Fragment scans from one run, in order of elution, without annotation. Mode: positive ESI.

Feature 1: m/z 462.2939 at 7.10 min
- 93.0687: 7
- 97.0681: 5
- 99.0445: 8
- 101.0590: 5
- 111.0817: 8
- 113.0613: 5
- 120.9681: 10
- 123.0427: 12
- 123.0804: 15
- 125.0596: 6
- 137.0974: 7
- 139.0764: 7
- 145.9987: 7
- 163.0339: 5
- 169.0844: 6
- 171.1154: 5
- 177.1281: 5
- 193.0826: 5
- 197.0833: 8
- 237.1103: 9
- 239.0902: 5
- 251.1295: 5
- 295.1559: 5
- 339.2901: 10
- 401.2424: 14
- 419.2550: 100
- 420.2555: 15
- 462.2982: 13

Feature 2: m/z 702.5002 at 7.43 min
- 89.0603: 3
- 95.0874: 2
- 111.0827: 3
- 113.0600: 3
- 123.0421: 9
- 133.0865: 4
- 137.0590: 4
- 177.1144: 5
- 197.0800: 4
- 209.0808: 5
- 223.0958: 3
- 227.2017: 100
- 228.2058: 22
- 237.1083: 3
- 249.1140: 3
- 253.1061: 3
- 253.1393: 2
- 267.1202: 3
- 323.1487: 3
- 329.1526: 3
- 345.1491: 3
- 353.1535: 3
- 359.2732: 2
- 381.1868: 2
- 383.2070: 3
- 385.1809: 2
- 423.2110: 2
- 702.4993: 3

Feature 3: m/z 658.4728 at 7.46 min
- 123.0426: 16
- 123.0804: 5
- 131.0712: 4
- 133.0890: 5
- 137.0576: 9
- 137.0974: 4
- 165.0890: 6
- 181.0880: 6
- 193.0841: 4
- 197.0780: 13
- 207.0961: 5
- 209.0804: 12
- 221.1155: 4
- 223.0949: 5
- 227.2025: 100
- 228.2067: 13
- 237.1128: 9
- 251.0927: 5
- 253.1048: 4
- 265.1051: 6
- 267.1232: 6
- 311.1441: 6
- 321.1701: 4
- 323.1449: 8
- 329.1630: 6
- 341.1603: 5
- 351.1814: 5
- 357.1565: 5

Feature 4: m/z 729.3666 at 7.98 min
- 123.0432: 23
- 123.0800: 9
- 137.0590: 32
- 138.0646: 8
- 151.0760: 8
- 179.0687: 15
- 181.0852: 21
- 184.0753: 11
- 195.1007: 15
- 197.0800: 17
- 209.0800: 13
- 211.0966: 10
- 237.1139: 28
- 253.1095: 9
- 271.1165: 9
- 311.1501: 10
- 323.1481: 17
- 324.1552: 10
- 325.1638: 27
- 327.1429: 49
- 327.1769: 10
- 329.1570: 48
- 341.1582: 9
- 353.1575: 9
- 365.1985: 17
- 425.2152: 100
- 426.2183: 46
- 427.2218: 8

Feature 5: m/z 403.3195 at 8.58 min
- 81.0706: 7
- 95.0855: 8
- 97.0651: 7
- 107.0860: 8
- 111.0431: 8
- 111.0794: 7
- 113.0591: 7
- 118.0859: 10
- 119.0853: 6
- 123.0424: 11
- 123.0798: 17
- 124.0865: 7
- 125.0608: 8
- 137.0583: 17
- 137.0984: 7
- 139.0781: 8
- 169.0845: 6
- 195.1003: 5
- 197.0771: 10
- 311.2972: 7
- 329.1637: 8
- 347.1875: 6
- 403.3187: 100

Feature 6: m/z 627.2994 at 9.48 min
- 123.0425: 18
- 137.0582: 24
- 181.0845: 9
- 193.0849: 12
- 197.0786: 11
- 209.0793: 16
- 223.0974: 9
- 237.1099: 23
- 251.1250: 8
- 255.1216: 9
- 267.1211: 11
- 279.1201: 10
- 295.1150: 8
- 295.1523: 9
- 307.1534: 8
- 311.1481: 14
- 323.1506: 16
- 324.1533: 11
- 329.1551: 9
- 337.1614: 14
- 339.1441: 8
- 341.1556: 8
- 355.0704: 20
- 367.1732: 12
- 369.1884: 10
- 542.0192: 10
- 624.0336: 100
- 625.0396: 20

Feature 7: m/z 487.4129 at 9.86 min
- 99.0475: 5
- 115.0753: 4
- 123.0416: 25
- 123.0818: 10
- 137.0594: 21
- 137.0977: 5
- 152.0796: 5
- 179.1057: 5
- 180.0706: 5
- 181.0854: 10
- 193.0870: 5
- 195.1033: 7
- 197.0798: 15
- 209.0793: 32
- 210.0849: 5
- 211.0959: 4
- 221.1149: 7
- 223.0926: 8
- 235.1331: 6
- 251.1310: 5
- 265.1040: 4
- 271.1183: 5
- 283.1136: 6
- 293.1434: 5
- 401.3079: 4
- 431.3407: 4
- 485.3997: 14
- 487.4112: 100

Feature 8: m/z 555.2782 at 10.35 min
- 97.0660: 45
- 123.0423: 100
- 123.0815: 43
- 123.1194: 23
- 137.0584: 35
- 163.0727: 26
- 177.0900: 26
- 179.0670: 31
- 181.0845: 85
- 193.0853: 66
- 195.1001: 57
- 197.0779: 31
- 209.0795: 40
- 221.1177: 25
- 223.0958: 32
- 237.1098: 94
- 251.1268: 38
- 253.1074: 24
- 255.1211: 30
- 267.1205: 29
- 293.1374: 27
- 295.1176: 36
- 295.1538: 45
- 297.1331: 27
- 307.1513: 37
- 311.1481: 58
- 553.2875: 30
- 555.2792: 33

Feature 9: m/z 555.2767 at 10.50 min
- 123.0423: 100
- 123.0821: 22
- 132.1024: 23
- 137.0600: 36
- 177.0895: 39
- 179.0702: 35
- 179.1045: 24
- 181.0828: 50
- 193.0850: 62
- 195.1008: 41
- 197.0806: 45
- 209.0806: 46
- 223.0938: 58
- 235.1319: 30
- 237.1119: 81
- 251.0893: 24
- 251.1256: 35
- 253.1055: 39
- 267.1226: 25
- 277.1433: 30
- 279.1195: 26
- 281.1373: 24
- 283.1147: 25
- 295.1154: 34
- 295.1517: 38
- 307.1550: 22
- 311.1506: 31
- 553.2913: 25

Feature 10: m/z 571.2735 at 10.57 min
- 97.0657: 33
- 123.0430: 100
- 123.0803: 21
- 137.0587: 65
- 179.0674: 28
- 181.0843: 52
- 193.0840: 28
- 195.0994: 26
- 197.0796: 66
- 209.0806: 63
- 223.0970: 22
- 235.1322: 22
- 237.1100: 60
- 251.1246: 22
- 253.1058: 26
- 253.1402: 26
- 255.1184: 29
- 265.1073: 25
- 267.1233: 37
- 281.1373: 27
- 283.1166: 31
- 295.1194: 20
- 295.1511: 39
- 309.1697: 21
- 311.1494: 30
- 323.1485: 22
- 329.1593: 43
- 571.2759: 21

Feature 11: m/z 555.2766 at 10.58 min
- 123.0422: 100
- 123.0807: 24
- 137.0574: 17
- 139.0739: 16
- 165.0547: 17
- 177.0880: 19
- 179.0703: 41
- 181.0851: 50
- 193.0851: 41
- 195.1024: 23
- 197.0794: 40
- 209.0791: 37
- 223.0959: 30
- 235.1305: 20
- 237.1111: 60
- 239.0899: 17
- 251.1282: 16
- 267.1215: 33
- 281.1350: 18
- 283.1159: 22
- 295.1153: 30
- 295.1508: 34
- 307.1538: 28
- 309.1316: 23
- 309.1673: 18
- 311.1486: 38
- 323.1479: 24
- 553.2922: 20

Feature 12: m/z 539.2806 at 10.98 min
- 97.0671: 16
- 115.0774: 14
- 123.0424: 45
- 123.1169: 16
- 132.1033: 37
- 137.0565: 18
- 179.0704: 17
- 181.0835: 29
- 193.0860: 18
- 195.1002: 18
- 197.0806: 16
- 209.0799: 34
- 221.1155: 16
- 223.0938: 15
- 235.1303: 16
- 237.1115: 33
- 251.1273: 22
- 277.1443: 18
- 279.1228: 16
- 281.2933: 25
- 282.2812: 100
- 283.2841: 28
- 293.1344: 20
- 295.1179: 15
- 295.1565: 31
- 299.3062: 20
- 537.2627: 22
- 539.2792: 22

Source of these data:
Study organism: Homo sapiens
Acquired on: maXis
Method: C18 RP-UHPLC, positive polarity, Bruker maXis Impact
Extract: ethanol
Material: pork.salami
Project: CIAO C18-LC-MS/MS Positive Polarity
